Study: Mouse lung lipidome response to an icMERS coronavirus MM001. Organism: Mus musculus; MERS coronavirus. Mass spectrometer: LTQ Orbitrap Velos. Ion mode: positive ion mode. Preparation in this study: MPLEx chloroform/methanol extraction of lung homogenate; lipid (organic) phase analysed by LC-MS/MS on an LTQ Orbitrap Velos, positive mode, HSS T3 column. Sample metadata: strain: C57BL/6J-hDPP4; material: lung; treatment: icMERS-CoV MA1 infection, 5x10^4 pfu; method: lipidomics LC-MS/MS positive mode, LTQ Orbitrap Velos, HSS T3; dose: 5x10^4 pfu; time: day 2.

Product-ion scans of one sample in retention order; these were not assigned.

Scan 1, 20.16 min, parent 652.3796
[
95.0857, 5
99.0442, 11
109.1012, 4
127.0391, 15
184.0733, 100
201.0758, 10
267.2680, 6
341.3051, 11
467.3346, 95
511.3621, 5
]

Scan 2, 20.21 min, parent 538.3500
[
184.0800, 100
397.4007, 81
477.1867, 2
480.4086, 12
505.1712, 8
520.4413, 36
521.2974, 18
]

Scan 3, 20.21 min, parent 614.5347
[
133.0859, 13
140.1434, 13
177.1119, 3
184.0732, 9
348.0848, 1
460.4122, 3
475.3987, 4
501.4142, 2
502.4099, 8
614.5348, 100
]

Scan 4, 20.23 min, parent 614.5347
[
341.3542, 3
348.1958, 3
415.3215, 8
460.5128, 4
475.5320, 14
501.5818, 4
502.5467, 51
503.5198, 3
596.6034, 10
597.5732, 100
]

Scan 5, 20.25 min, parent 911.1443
[
651.6842, 14
725.6661, 14
726.6088, 15
850.5607, 11
851.5669, 15
852.7518, 16
867.6599, 13
875.7935, 14
892.6750, 66
893.7933, 100
]

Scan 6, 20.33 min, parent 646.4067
[
184.0531, 100
364.3909, 3
461.4096, 4
505.4536, 6
548.4727, 3
587.4314, 16
588.4500, 2
614.5270, 2
628.4901, 15
629.5175, 3
]

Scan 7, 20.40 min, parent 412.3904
[
269.2289, 12
309.3720, 9
349.3213, 14
352.3375, 10
353.3827, 27
367.4122, 33
370.2860, 8
377.4424, 9
394.3365, 100
395.3026, 91
]

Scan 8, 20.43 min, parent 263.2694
[
108.9148, 18
115.1465, 20
123.1168, 34
135.0802, 100
147.0801, 25
151.0757, 35
161.0966, 32
165.0900, 40
175.1114, 32
245.2312, 20
]

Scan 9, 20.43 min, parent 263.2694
[
123.0150, 16
149.1500, 19
163.1882, 19
165.1935, 11
175.2028, 15
189.2325, 16
203.2179, 10
235.2333, 11
245.2214, 100
246.1333, 16
]

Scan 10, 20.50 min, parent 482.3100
[
283.2196, 7
339.3355, 6
340.3795, 6
341.3504, 20
421.3585, 3
462.4163, 4
463.6601, 9
464.4185, 100
465.4574, 73
]

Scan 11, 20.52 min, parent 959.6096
[
339.3583, 11
462.3939, 18
480.3956, 100
941.8154, 3
]

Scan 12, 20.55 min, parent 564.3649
[
184.1080, 100
324.1619, 3
364.2837, 15
423.3730, 37
506.4391, 3
546.4150, 22
547.4672, 6
]

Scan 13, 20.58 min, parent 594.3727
[
184.0841, 34
364.3716, 3
453.4321, 100
535.3977, 2
576.4595, 15
]

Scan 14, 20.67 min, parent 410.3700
[
195.1854, 7
252.2946, 12
294.3028, 17
308.3658, 16
322.3956, 16
347.3180, 9
351.3124, 15
375.4055, 11
392.4120, 100
393.3730, 59
]

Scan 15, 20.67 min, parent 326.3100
[
284.2949, 2
298.3105, 100
326.3057, 66
]

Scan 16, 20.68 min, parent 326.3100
[
123.1299, 8
228.1750, 6
248.2105, 3
249.3117, 3
270.2644, 3
281.3087, 6
282.2816, 3
299.0233, 100
300.1150, 11
310.2357, 4
]

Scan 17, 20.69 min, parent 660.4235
[
184.0509, 100
184.8297, 2
364.4044, 4
420.3118, 2
519.4498, 9
562.5121, 2
601.4052, 16
628.4653, 4
642.4860, 20
643.6104, 6
]

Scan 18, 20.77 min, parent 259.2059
[
159.1491, 16
171.1667, 15
175.1982, 61
177.2188, 10
185.2115, 15
189.1914, 13
201.2369, 24
203.1747, 10
215.2498, 12
241.2630, 100
]

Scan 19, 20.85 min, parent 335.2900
[
95.0567, 10
109.0994, 13
123.0918, 14
137.0348, 11
179.1254, 11
251.2057, 10
279.2462, 13
299.2791, 20
317.2940, 100
335.2906, 38
]

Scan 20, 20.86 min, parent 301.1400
[
83.1158, 9
123.1237, 7
135.0944, 16
140.1696, 9
161.1867, 12
175.2240, 7
179.1840, 9
217.1450, 91
245.0979, 16
283.2927, 100
]

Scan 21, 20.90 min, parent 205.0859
[
145.1406, 7
148.9829, 100
163.1320, 8
163.9692, 28
170.1229, 3
177.1688, 4
194.9998, 3
]

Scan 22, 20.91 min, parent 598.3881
[
184.1113, 70
184.9293, 3
358.2098, 5
457.4478, 10
580.5147, 100
581.5873, 5
]

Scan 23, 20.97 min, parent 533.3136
[
324.3188, 15
364.3781, 8
392.4104, 12
473.2990, 18
474.4161, 26
501.4546, 9
503.1894, 9
515.4517, 100
516.4733, 18
525.0712, 10
]

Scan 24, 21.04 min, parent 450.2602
[
348.2374, 93
349.3033, 9
355.3157, 11
366.2591, 100
405.3633, 26
415.3081, 10
418.3430, 45
431.6568, 9
432.4287, 69
433.3242, 16
]

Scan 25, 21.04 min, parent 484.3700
[
104.1072, 100
105.1104, 35
106.1105, 4
125.0003, 3
184.0734, 16
185.0770, 7
186.0774, 5
484.3653, 55
]

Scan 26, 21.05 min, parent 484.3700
[
104.1308, 100
105.1010, 39
106.0961, 6
184.1516, 3
424.3628, 2
439.4814, 2
441.3877, 2
465.3934, 3
466.4114, 9
467.4247, 5
]

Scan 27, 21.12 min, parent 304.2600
[
177.1886, 2
189.1470, 5
203.2318, 6
220.1484, 2
245.2192, 3
259.3101, 3
269.2858, 18
286.3301, 35
287.2736, 100
]

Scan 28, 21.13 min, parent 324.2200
[
212.2323, 11
226.2478, 9
254.2486, 10
265.3247, 16
266.2667, 14
279.1862, 100
288.3288, 10
289.3321, 10
306.3172, 94
307.3070, 47
]

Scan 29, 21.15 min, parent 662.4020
[
184.1055, 100
467.5560, 8
477.4541, 10
503.4153, 5
521.4966, 39
564.5739, 5
603.5757, 6
630.4858, 4
644.4814, 46
645.6548, 4
]

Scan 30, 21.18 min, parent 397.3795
[
239.2677, 7
271.2637, 14
339.3586, 15
341.4112, 13
351.3127, 14
355.3663, 6
361.3857, 8
369.3872, 10
379.4042, 100
380.3424, 18
]

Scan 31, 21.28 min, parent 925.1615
[
739.6952, 35
740.6317, 28
865.5566, 40
866.5795, 22
888.6243, 24
889.5909, 25
892.4757, 17
893.6703, 16
906.6908, 99
907.6451, 100
]

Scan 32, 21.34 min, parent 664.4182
[
184.0679, 100
185.0790, 3
523.4854, 6
552.4661, 2
606.5205, 3
607.5532, 3
608.5038, 17
632.5654, 2
646.5332, 12
]

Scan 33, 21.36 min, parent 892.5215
[
184.0922, 5
496.4810, 5
594.5197, 35
648.6067, 2
666.4818, 2
707.7640, 4
833.5697, 10
856.7262, 50
874.6620, 100
875.3765, 5
]

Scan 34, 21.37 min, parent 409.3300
[
165.0806, 20
251.2375, 20
265.1908, 31
279.2080, 35
293.2139, 42
307.2740, 47
321.2172, 39
335.2919, 30
373.3589, 14
391.4064, 100
]

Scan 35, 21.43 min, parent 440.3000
[
266.2840, 66
267.2876, 35
268.2908, 100
284.2946, 18
285.2979, 12
286.3013, 37
365.2635, 3
366.2670, 14
422.2932, 14
440.3037, 10
]

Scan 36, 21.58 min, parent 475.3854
[
259.3061, 9
363.3363, 8
415.2940, 44
417.3883, 12
419.3322, 91
429.4826, 6
433.4156, 36
439.4830, 8
457.4286, 100
458.4380, 19
]

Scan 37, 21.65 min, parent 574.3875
[
184.0894, 73
364.3861, 15
389.4768, 7
433.3841, 5
515.4962, 3
529.4946, 2
531.4096, 2
555.5417, 4
556.4929, 100
557.4749, 4
]

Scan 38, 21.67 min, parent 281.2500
[
151.0801, 16
165.1744, 15
179.1431, 10
183.2169, 13
197.1566, 13
207.1555, 30
235.2256, 55
245.1843, 14
263.2459, 100
264.2417, 24
]

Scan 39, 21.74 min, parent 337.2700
[
95.1061, 12
109.1320, 15
123.0754, 14
135.0837, 15
149.0677, 18
163.1509, 15
245.2641, 90
263.2767, 100
277.3080, 17
319.3214, 73
]

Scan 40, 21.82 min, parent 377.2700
[
133.1204, 13
177.1746, 11
195.1562, 100
317.2614, 26
321.2271, 15
333.3266, 10
341.4110, 11
345.3806, 10
359.3773, 93
360.2561, 10
]

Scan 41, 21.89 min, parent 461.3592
[
401.3312, 100
402.3097, 6
404.3360, 6
406.3300, 8
417.3383, 56
418.3686, 9
419.3790, 99
427.3674, 7
444.4142, 74
445.2621, 39
]

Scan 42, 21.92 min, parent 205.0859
[
103.0891, 43
133.9434, 43
135.0805, 100
135.1171, 67
135.9592, 51
145.0091, 45
159.1330, 39
159.8354, 42
163.9678, 51
181.1912, 58
]

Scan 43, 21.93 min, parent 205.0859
[
95.1109, 2
123.1127, 7
135.1294, 17
147.1072, 3
148.9683, 100
163.0798, 5
163.9440, 18
201.0515, 2
]

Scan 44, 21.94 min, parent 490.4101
[
109.1015, 2
120.9660, 3
187.1439, 3
327.2895, 9
429.2367, 14
447.2480, 100
]

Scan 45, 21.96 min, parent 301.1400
[
175.2212, 8
179.2157, 6
189.2236, 7
217.2440, 13
241.3052, 7
245.3027, 11
255.2702, 7
264.0916, 6
283.2410, 100
284.2999, 10
]

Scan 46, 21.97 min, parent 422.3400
[
155.1067, 3
172.2223, 7
320.3910, 3
360.2834, 4
377.3534, 4
378.2775, 3
380.0545, 4
395.3619, 4
404.3235, 36
405.3281, 100
]

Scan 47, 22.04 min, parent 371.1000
[
115.0871, 3
133.0857, 4
266.9988, 15
268.9780, 4
281.0522, 3
285.0098, 75
299.0619, 5
339.0386, 3
353.1466, 4
355.0700, 100
]

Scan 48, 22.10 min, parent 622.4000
[
184.0817, 53
481.4266, 100
482.3711, 2
564.5275, 2
576.5242, 2
577.5257, 4
578.5102, 65
604.4550, 24
]

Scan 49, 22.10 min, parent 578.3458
[
113.0599, 19
129.0547, 5
141.0548, 28
184.0734, 49
185.0981, 22
186.1019, 7
187.0939, 3
215.0914, 100
266.2843, 14
364.2616, 27
]

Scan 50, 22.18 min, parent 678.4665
[
184.0681, 54
493.5104, 15
524.5046, 12
537.5633, 13
580.4676, 4
620.5184, 100
634.5334, 25
646.5496, 3
660.5471, 60
661.5653, 32
]

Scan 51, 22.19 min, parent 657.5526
[
348.3871, 7
460.5383, 100
516.5189, 13
518.5805, 20
545.5960, 53
581.6611, 12
597.6672, 24
599.5507, 5
639.5500, 8
640.5414, 6
]

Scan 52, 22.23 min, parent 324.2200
[
198.1853, 7
226.1715, 18
254.3000, 7
265.2774, 13
266.2812, 13
268.2852, 13
279.1391, 100
296.3070, 57
306.2857, 83
307.2468, 16
]

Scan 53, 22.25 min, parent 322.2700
[
220.1023, 36
221.2268, 15
238.1938, 7
264.2616, 5
266.2404, 8
280.3258, 5
286.2896, 6
303.3648, 5
304.2558, 85
305.2814, 100
]

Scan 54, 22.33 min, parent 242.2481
[
88.0903, 30
128.0963, 49
150.1318, 31
151.0338, 55
165.1630, 24
182.2331, 100
198.1196, 22
213.1419, 43
226.7424, 21
228.2635, 22
]

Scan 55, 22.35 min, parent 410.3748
[
279.3234, 3
347.3836, 4
350.3696, 14
351.3229, 6
366.3590, 3
368.4311, 6
369.2232, 5
382.4019, 4
392.4229, 100
393.4055, 51
]

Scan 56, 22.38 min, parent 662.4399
[
184.1091, 100
477.4435, 3
521.4874, 26
564.5805, 11
603.5052, 6
604.5356, 4
619.4601, 3
630.5850, 6
644.5720, 57
645.5548, 3
]

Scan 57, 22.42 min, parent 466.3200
[
292.2999, 56
293.3034, 31
294.3068, 100
310.3106, 25
311.3142, 19
312.3170, 56
391.2820, 5
392.2828, 19
448.3091, 62
466.3197, 73
]

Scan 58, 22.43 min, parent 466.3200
[
310.3804, 10
423.4017, 3
446.4444, 5
447.4427, 84
448.4177, 100
]

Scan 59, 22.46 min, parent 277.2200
[
132.1511, 33
137.0910, 5
146.1675, 100
151.1623, 11
163.0993, 6
165.0904, 12
175.1200, 14
203.2018, 11
221.1950, 8
259.2390, 25
]

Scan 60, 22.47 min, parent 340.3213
[
267.3258, 4
281.2776, 3
298.3448, 100
299.3503, 4
304.2974, 3
309.2776, 2
312.3481, 53
322.2765, 26
323.2767, 7
340.3259, 75
]

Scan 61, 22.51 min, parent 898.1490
[
93.0701, 3
121.1013, 15
133.0861, 3
139.1117, 17
149.0961, 4
167.1065, 3
184.0732, 23
340.0049, 100
542.1249, 7
715.4381, 4
]

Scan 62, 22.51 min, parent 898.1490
[
340.0888, 10
524.2134, 100
542.1580, 5
839.6326, 5
879.7200, 3
881.0137, 15
]

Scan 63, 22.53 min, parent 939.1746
[
622.4755, 30
754.7029, 18
879.6766, 40
880.6982, 22
902.6672, 19
903.6913, 17
906.7772, 18
907.7616, 21
920.7050, 86
921.6769, 100
]

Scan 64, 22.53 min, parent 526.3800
[
104.1072, 13
124.9999, 2
184.0734, 100
185.0770, 38
186.0777, 27
470.1206, 3
508.3665, 2
526.3810, 4
]

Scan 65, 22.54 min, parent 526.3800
[
184.1031, 59
185.1219, 26
186.1338, 19
385.3567, 5
470.2793, 3
506.5324, 4
507.5607, 8
508.4830, 100
509.5140, 7
]

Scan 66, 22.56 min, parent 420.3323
[
171.1378, 31
266.3121, 36
385.3756, 13
403.3523, 100
]

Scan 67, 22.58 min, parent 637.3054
[
184.0735, 7
337.0240, 6
393.0872, 15
469.1182, 5
525.1802, 39
581.2433, 100
637.3063, 13
]

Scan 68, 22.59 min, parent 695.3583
[
184.0682, 95
391.3137, 19
509.4762, 17
510.4723, 81
635.4567, 71
636.4261, 37
662.6315, 27
676.5439, 45
677.5110, 100
686.3483, 26
]

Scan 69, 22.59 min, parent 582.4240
[
184.0734, 13
239.0469, 5
337.0240, 23
338.0277, 12
393.0870, 25
394.0904, 30
469.1186, 6
470.1211, 19
525.1803, 16
526.1833, 100
]

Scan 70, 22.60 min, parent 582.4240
[
441.5335, 6
524.5161, 33
525.3613, 18
526.3187, 100
527.2983, 14
564.5878, 4
565.5925, 2
]

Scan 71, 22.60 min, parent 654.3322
[
146.9818, 19
174.0920, 10
184.0733, 100
185.0762, 19
194.0214, 12
216.1019, 21
341.3041, 16
388.1166, 15
395.3162, 16
471.3455, 22
]

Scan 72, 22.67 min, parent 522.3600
[
184.0670, 49
184.7740, 3
364.3242, 19
464.4334, 4
504.4374, 100
]

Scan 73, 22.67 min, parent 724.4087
[
115.0756, 12
116.0710, 4
117.0911, 21
130.0863, 10
157.1220, 5
175.1325, 12
184.0732, 100
185.0766, 7
341.3044, 10
497.3473, 5
]

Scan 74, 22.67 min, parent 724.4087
[
184.0450, 12
497.4094, 17
511.4898, 15
665.4994, 22
692.5475, 17
705.7030, 12
706.6620, 68
707.6117, 15
715.3905, 100
716.1692, 16
]

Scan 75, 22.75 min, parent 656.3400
[
515.4476, 25
558.4736, 7
580.6984, 5
597.4330, 8
598.5991, 4
610.5695, 5
611.5103, 13
637.7579, 4
638.6220, 31
639.4201, 100
]

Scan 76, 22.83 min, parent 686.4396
[
184.1255, 100
429.2034, 3
430.2297, 4
431.2226, 7
545.5200, 6
588.6536, 4
626.5441, 3
627.4629, 13
654.5043, 4
668.5457, 18
]

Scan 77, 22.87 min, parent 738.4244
[
184.0635, 5
511.4242, 100
553.4604, 9
597.4884, 6
651.4495, 6
679.4663, 15
688.5791, 4
702.5123, 5
706.5018, 9
720.4528, 31
]

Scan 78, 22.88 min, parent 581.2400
[
147.1173, 3
184.0738, 3
239.0474, 3
337.0247, 14
393.0877, 29
394.0910, 3
469.1189, 12
525.1807, 70
526.1848, 11
581.2440, 100
]

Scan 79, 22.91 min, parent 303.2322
[
173.0942, 4
177.1545, 3
191.1664, 2
201.0911, 100
201.8357, 2
219.1054, 15
285.2106, 14
]

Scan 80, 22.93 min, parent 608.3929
[
184.0481, 100
184.8344, 4
467.4242, 25
482.4330, 5
589.8264, 3
590.4945, 28
591.4990, 3
]

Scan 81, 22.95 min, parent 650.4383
[
184.0649, 100
509.4638, 15
526.4532, 3
592.4821, 3
606.5323, 3
632.5497, 16
]

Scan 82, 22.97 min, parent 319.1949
[
123.1418, 7
137.1191, 7
151.1976, 7
191.2145, 10
193.2127, 7
197.2166, 7
207.2635, 8
263.2124, 17
287.3524, 7
301.2946, 100
]

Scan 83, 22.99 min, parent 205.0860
[
122.8619, 14
135.1464, 12
145.1414, 3
149.0083, 100
164.1620, 9
]

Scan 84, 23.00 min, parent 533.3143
[
341.3663, 6
391.3889, 15
392.4300, 100
473.4744, 4
474.5246, 4
475.4723, 3
487.5244, 3
497.5810, 2
515.4755, 49
516.5858, 4
]

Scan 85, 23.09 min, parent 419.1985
[
221.2047, 3
275.2105, 2
297.2354, 6
307.1434, 2
345.2047, 19
359.2492, 3
363.1934, 100
383.4052, 2
401.2927, 98
402.3568, 3
]

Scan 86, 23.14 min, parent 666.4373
[
184.0580, 100
477.5560, 9
481.4786, 16
524.4535, 19
525.5012, 29
568.5280, 7
607.4796, 60
608.4937, 16
634.5076, 51
648.5022, 43
]

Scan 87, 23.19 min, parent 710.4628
[
95.0856, 2
124.9998, 2
146.9819, 14
184.0734, 55
185.0771, 4
244.0365, 2
283.2625, 4
341.3053, 5
527.3706, 100
651.3644, 6
]

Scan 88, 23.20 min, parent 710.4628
[
525.4899, 4
569.5286, 3
612.4191, 3
650.5322, 4
651.4790, 54
652.5463, 5
660.5123, 100
678.4027, 5
692.5217, 21
693.6178, 4
]

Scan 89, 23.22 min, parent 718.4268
[
184.0990, 18
533.5883, 100
559.5530, 8
577.5502, 22
658.6987, 9
659.5184, 41
674.5292, 8
686.5482, 8
699.8929, 7
700.5836, 49
]

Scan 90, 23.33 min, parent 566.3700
[
184.0989, 26
425.4491, 100
548.4564, 48
]

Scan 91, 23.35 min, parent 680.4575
[
184.0407, 100
495.4635, 14
539.4633, 30
582.4693, 7
621.4989, 15
622.5137, 53
644.5554, 7
648.5218, 30
662.4671, 73
663.4945, 18
]

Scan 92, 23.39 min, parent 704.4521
[
184.0656, 100
519.5143, 8
544.4276, 37
563.4909, 17
644.5313, 8
645.5209, 18
646.5547, 12
660.5122, 18
685.7845, 7
686.5552, 89
]

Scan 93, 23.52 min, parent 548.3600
[
184.0281, 3
282.0805, 4
341.3388, 100
390.3282, 6
407.3844, 7
487.3700, 6
488.3943, 44
489.3833, 72
530.4549, 14
]

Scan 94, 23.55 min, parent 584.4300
[
371.3637, 6
461.4207, 15
524.6818, 3
525.5043, 19
526.5071, 100
552.4564, 13
566.5290, 11
567.5667, 23
]

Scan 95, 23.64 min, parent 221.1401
[
118.1544, 32
137.1696, 26
143.1271, 6
151.0696, 17
161.1787, 20
165.1417, 47
177.2283, 13
179.1624, 15
203.2036, 100
205.2316, 7
]

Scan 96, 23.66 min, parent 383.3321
[
247.2630, 16
261.2131, 61
323.3387, 19
327.3149, 8
337.3508, 7
341.3177, 8
347.4304, 7
355.4323, 9
365.3664, 100
366.4356, 14
]

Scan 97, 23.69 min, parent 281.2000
[
149.0385, 15
151.1750, 14
205.1737, 18
206.1530, 33
207.1419, 75
235.2710, 22
240.1017, 12
263.3137, 100
264.2716, 12
272.8502, 24
]

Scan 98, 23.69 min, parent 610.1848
[
149.0449, 5
184.0733, 100
185.0769, 21
186.0777, 4
221.0842, 8
239.0948, 4
281.0514, 5
285.0098, 9
299.0621, 6
355.0700, 32
]

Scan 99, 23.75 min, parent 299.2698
[
96.0916, 6
112.1065, 15
153.1603, 7
154.1417, 7
155.1797, 11
170.1466, 23
171.1712, 2
186.2336, 100
186.9291, 9
]

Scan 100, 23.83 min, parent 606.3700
[
104.1071, 15
123.0805, 10
125.0962, 8
151.0754, 17
169.0858, 16
184.0733, 18
243.1226, 100
266.2841, 11
364.2614, 19
465.3192, 26
]

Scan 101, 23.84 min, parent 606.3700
[
243.1481, 12
364.3521, 100
465.4485, 50
588.4734, 24
]

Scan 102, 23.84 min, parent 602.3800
[
104.1071, 7
123.0805, 10
129.0547, 42
137.0961, 7
147.0804, 7
165.0909, 59
184.0733, 11
239.1277, 100
266.2841, 10
364.2613, 38
]

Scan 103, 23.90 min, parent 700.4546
[
184.1023, 100
434.2274, 2
467.4844, 4
496.4518, 2
517.4916, 2
559.5047, 5
602.5610, 2
668.5027, 2
672.5797, 2
682.5458, 24
]

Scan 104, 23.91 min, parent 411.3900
[
126.9136, 6
285.3074, 6
351.4191, 10
355.2440, 12
365.2312, 17
369.2477, 16
375.2928, 9
383.2280, 10
393.4772, 100
394.4310, 39
]

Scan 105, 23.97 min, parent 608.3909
[
184.0468, 93
184.9120, 2
364.2787, 4
365.2867, 5
366.3134, 4
392.3207, 23
449.4604, 3
467.4314, 100
590.4095, 40
591.4041, 5
]

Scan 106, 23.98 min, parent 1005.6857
[
482.4177, 35
524.4824, 100
787.5394, 15
830.1847, 15
893.0475, 21
934.4941, 69
945.8143, 15
969.6698, 21
973.7501, 18
987.7411, 77
]

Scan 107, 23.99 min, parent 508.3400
[
367.4131, 100
448.3641, 7
449.3818, 10
490.4026, 13
]

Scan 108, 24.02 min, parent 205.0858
[
115.0719, 64
121.1018, 65
135.0805, 97
135.1172, 100
149.0953, 89
177.1045, 54
187.1137, 83
192.1509, 56
]

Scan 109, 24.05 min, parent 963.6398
[
341.3385, 12
464.3964, 21
482.3313, 100
482.9491, 3
]

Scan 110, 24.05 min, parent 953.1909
[
184.0732, 51
341.3050, 10
369.2978, 9
407.7599, 6
428.3733, 89
429.3768, 100
430.3774, 7
456.6592, 6
618.0446, 5
771.0566, 6
]

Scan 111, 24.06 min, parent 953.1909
[
428.5075, 83
429.4817, 100
524.6018, 10
525.5425, 9
767.6844, 15
768.6249, 16
893.8564, 12
921.3766, 11
934.8970, 31
935.7791, 34
]

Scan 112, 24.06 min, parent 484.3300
[
99.0751, 2
104.1071, 4
155.0103, 3
188.7978, 2
203.7872, 2
312.3177, 3
341.3048, 25
342.3089, 21
343.3117, 100
479.3077, 3
]

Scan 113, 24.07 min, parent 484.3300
[
341.3401, 7
342.3585, 6
343.3751, 23
423.3564, 2
464.3958, 4
465.4337, 10
466.3759, 100
467.1850, 2
]

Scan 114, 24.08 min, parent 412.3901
[
231.2083, 9
269.2630, 9
287.3251, 7
350.3924, 16
355.3115, 14
357.2271, 11
367.2173, 26
377.3437, 8
395.3941, 100
396.3589, 21
]

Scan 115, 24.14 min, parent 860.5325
[
184.1019, 9
634.5616, 20
646.5442, 16
660.5998, 32
675.6760, 8
689.5826, 9
718.6073, 5
726.6089, 3
824.6757, 19
842.6844, 100
]

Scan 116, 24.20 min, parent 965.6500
[
155.0103, 6
184.0733, 18
200.1644, 9
310.3082, 7
311.3144, 7
341.3052, 91
342.3087, 100
343.3117, 46
421.2736, 5
422.2738, 6
]

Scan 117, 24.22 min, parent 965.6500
[
341.3145, 12
342.3566, 14
343.3683, 6
464.3972, 13
465.4008, 19
466.4194, 14
482.4194, 73
483.4050, 100
484.3770, 68
947.5981, 6
]

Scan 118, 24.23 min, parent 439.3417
[
267.3115, 10
285.3196, 13
341.3178, 5
342.3544, 6
383.2867, 8
393.4036, 6
395.3679, 48
403.4811, 6
421.3657, 100
422.3348, 8
]
